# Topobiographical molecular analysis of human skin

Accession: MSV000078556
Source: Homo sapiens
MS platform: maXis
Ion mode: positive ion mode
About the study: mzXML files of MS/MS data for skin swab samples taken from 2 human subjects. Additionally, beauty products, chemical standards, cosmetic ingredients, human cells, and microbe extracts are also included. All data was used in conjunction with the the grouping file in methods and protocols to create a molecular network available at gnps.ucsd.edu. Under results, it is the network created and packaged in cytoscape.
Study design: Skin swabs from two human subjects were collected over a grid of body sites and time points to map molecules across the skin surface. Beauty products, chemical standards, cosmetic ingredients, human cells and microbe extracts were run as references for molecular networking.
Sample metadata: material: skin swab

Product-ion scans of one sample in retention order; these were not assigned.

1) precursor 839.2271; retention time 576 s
99.084 <475>, 115.112 <999>, 117.089 <376>, 159.136 <415>, 173.152 <742>, 175.135 <395>, 227.197 <307>, 231.199 <366>, 269.254 <267>, 309.279 <702>, 311.285 <267>, 371.279 <247>, 389.279 <237>, 409.752 <257>, 698.999 <376>, 747.440 <237>, 830.108 <366>, 834.117 <237>, 835.705 <623>, 836.303 <237>, 836.638 <455>, 837.613 <435>

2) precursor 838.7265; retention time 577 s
108.086 <302>, 115.112 <999>, 117.091 <686>, 121.104 <290>, 173.153 <627>, 175.135 <488>, 227.198 <662>, 291.220 <302>, 309.283 <790>, 310.279 <651>, 648.460 <325>, 783.850 <290>, 795.564 <314>, 834.709 <372>, 835.411 <314>, 835.698 <848>, 836.118 <430>, 836.608 <314>, 836.645 <360>, 836.712 <813>, 836.840 <302>, 836.953 <546>

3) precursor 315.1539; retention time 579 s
91.031 <66>, 105.031 <113>, 107.966 <123>, 145.066 <63>, 149.059 <999>, 150.064 <143>, 177.112 <63>, 184.885 <53>, 200.860 <66>, 205.165 <76>, 231.061 <70>, 233.078 <66>, 247.015 <80>, 255.044 <70>, 255.263 <73>, 281.131 <70>

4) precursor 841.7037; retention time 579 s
115.112 <108>, 117.090 <111>, 173.153 <269>, 175.133 <92>, 203.165 <84>, 227.199 <264>, 228.199 <87>, 231.192 <97>, 232.195 <100>, 233.175 <153>, 289.241 <105>, 568.736 <69>, 618.433 <74>, 833.456 <84>, 837.732 <76>, 838.142 <87>, 838.635 <952>, 839.137 <999>, 839.271 <105>, 839.640 <633>, 839.743 <90>, 840.142 <280>

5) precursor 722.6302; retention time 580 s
117.092 <347>, 133.099 <330>, 270.722 <264>, 283.263 <999>, 284.259 <272>, 308.266 <248>, 308.291 <289>, 309.279 <231>, 427.301 <297>, 708.266 <231>, 716.533 <231>, 718.611 <454>, 719.497 <355>, 719.548 <297>, 719.877 <553>, 720.021 <239>, 720.218 <421>, 720.421 <272>, 720.542 <371>, 720.635 <809>, 720.889 <314>, 721.039 <272>

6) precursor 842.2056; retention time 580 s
115.111 <190>, 117.092 <89>, 157.122 <122>, 173.153 <242>, 175.132 <150>, 195.153 <63>, 227.205 <157>, 231.196 <79>, 233.175 <105>, 270.220 <65>, 299.239 <76>, 347.280 <120>, 369.255 <83>, 832.622 <87>, 838.633 <901>, 839.138 <999>, 839.297 <181>, 839.562 <59>, 839.639 <735>, 840.145 <567>, 840.461 <70>, 840.643 <183>

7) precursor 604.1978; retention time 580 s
115.111 <373>, 117.089 <235>, 137.134 <166>, 173.153 <299>, 175.136 <172>, 233.075 <212>, 233.170 <166>, 255.234 <270>, 262.110 <218>, 291.128 <195>, 310.281 <258>, 318.177 <207>, 365.136 <999>, 366.138 <488>, 385.261 <166>, 598.124 <482>, 598.463 <287>, 598.785 <184>, 599.777 <436>, 600.109 <632>, 600.452 <545>, 602.466 <344>

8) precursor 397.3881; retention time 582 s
105.071 <807>, 106.950 <884>, 108.049 <730>, 109.099 <999>, 110.102 <884>, 117.066 <922>, 120.084 <846>, 137.111 <846>, 166.071 <846>, 169.077 <884>, 195.122 <769>, 197.104 <807>, 225.895 <769>, 231.046 <846>, 261.171 <807>, 272.265 <922>, 338.113 <922>, 345.242 <846>, 361.227 <807>, 377.268 <807>, 395.162 <884>, 395.384 <769>

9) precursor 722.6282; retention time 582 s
115.112 <620>, 117.091 <583>, 118.096 <371>, 173.153 <999>, 231.193 <552>, 233.173 <318>, 283.264 <954>, 307.263 <431>, 337.105 <340>, 381.112 <386>, 601.429 <250>, 714.032 <969>, 715.042 <318>, 716.513 <242>, 719.536 <318>, 719.883 <409>, 720.211 <462>, 720.501 <257>, 720.548 <424>, 720.632 <862>, 720.878 <280>, 721.042 <235>

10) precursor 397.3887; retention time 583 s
95.049 <628>, 105.073 <542>, 106.078 <656>, 107.046 <514>, 109.099 <656>, 130.073 <542>, 133.088 <628>, 142.081 <656>, 143.086 <571>, 161.130 <656>, 196.126 <542>, 213.162 <600>, 221.154 <542>, 261.107 <371>, 299.165 <600>, 337.105 <514>, 378.329 <999>, 379.313 <571>, 381.361 <600>, 395.245 <542>, 395.368 <542>

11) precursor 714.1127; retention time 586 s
101.097 <436>, 117.092 <379>, 173.151 <999>, 174.156 <505>, 226.954 <321>, 231.196 <723>, 289.234 <402>, 298.737 <494>, 309.236 <516>, 309.276 <367>, 327.764 <551>, 328.765 <516>, 330.239 <700>, 331.749 <321>, 365.134 <390>, 368.263 <333>, 414.851 <344>, 695.042 <356>, 710.480 <310>, 711.543 <379>, 711.931 <333>, 712.537 <356>

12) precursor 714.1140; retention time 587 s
115.110 <500>, 117.087 <906>, 173.153 <765>, 175.132 <999>, 177.085 <406>, 181.893 <406>, 205.157 <406>, 231.196 <437>, 233.170 <546>, 245.135 <484>, 272.198 <703>, 309.233 <500>, 337.111 <500>, 347.273 <765>, 359.253 <687>, 377.194 <468>, 475.338 <468>, 711.048 <562>, 711.267 <437>, 711.558 <859>, 712.518 <562>, 712.571 <578>

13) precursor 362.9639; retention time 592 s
105.033 <450>, 106.038 <91>, 107.964 <104>, 158.965 <74>, 163.074 <999>, 164.020 <99>, 164.078 <389>, 165.078 <87>, 179.086 <87>, 226.950 <147>, 233.206 <108>, 243.095 <234>, 249.085 <104>, 346.019 <95>

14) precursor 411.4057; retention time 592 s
123.081 <550>, 125.134 <550>, 149.095 <500>, 154.069 <575>, 155.088 <999>, 175.109 <849>, 177.125 <674>, 191.176 <525>, 207.230 <475>, 231.209 <500>, 236.924 <475>, 252.056 <475>, 258.233 <475>, 267.214 <700>, 277.905 <849>, 283.072 <575>, 309.247 <525>, 325.012 <525>, 344.227 <500>, 349.199 <525>, 395.372 <575>

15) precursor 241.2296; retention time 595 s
98.959 <466>, 105.032 <866>, 118.036 <599>, 123.116 <999>, 140.140 <422>, 147.850 <466>, 155.001 <422>, 157.888 <577>, 178.961 <422>, 186.027 <577>, 186.925 <488>, 205.012 <488>, 210.922 <444>, 211.875 <511>, 215.015 <444>, 217.139 <555>, 218.942 <444>, 230.107 <555>, 233.980 <444>, 234.961 <799>, 239.016 <555>, 239.123 <555>
